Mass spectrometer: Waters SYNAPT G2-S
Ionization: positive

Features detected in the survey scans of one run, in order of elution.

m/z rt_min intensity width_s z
267.1336 3.84 1.7e2 48 -
122.0600 3.84 1.6e2 48 -
207.9828 3.89 3.6e2 60 -
260.8900 3.89 1.9e2 40 -
106.9918 3.97 2.6e2 120 -
264.9004 3.97 1.4e2 28 -
138.9902 4.03 3.8e2 72 -
239.9561 4.03 3.6e2 87 -
290.0726 4.03 1.2e2 36 -
780.7965 4.11 3.4e2 53 -
221.1142 4.11 2.3e2 33 -
210.1107 4.11 2.3e2 36 -
143.9807 4.17 3.6e2 224 -
244.9158 4.17 2.5e2 48 -
357.8384 4.17 2.3e2 25 -
273.8574 4.25 4.0e2 36 -
780.3851 4.25 3.7e2 28 -
221.1617 4.25 3.2e2 81 -
261.1316 4.25 2.7e2 25 -
243.8839 4.25 2.5e2 117 -
131.9733 4.25 1.8e2 87 -
458.9002 4.30 3.8e2 64 -
267.9507 4.30 2.5e2 127 -
100.5099 4.44 3.2e2 41 -
261.1082 4.44 2.3e2 28 -
158.0971 4.44 1.7e2 33 -
164.9207 4.44 1.6e2 33 -
150.9144 4.50 3.3e2 81 -
126.9586 4.50 1.8e2 28 -
122.0962 4.50 1.6e2 23 -
139.1231 4.58 3.3e2 79 -
112.0519 4.58 2.4e2 56 -
213.9233 4.58 2.3e2 36 -
213.1096 4.58 2.2e2 28 -
188.9370 4.58 2.2e2 31 -
114.9594 4.58 1.9e2 36 -
104.9536 4.63 2.5e2 33 -
429.2395 4.63 2.5e2 25 -
269.1358 4.63 1.3e2 28 -
158.0399 4.63 1.3e2 40 -
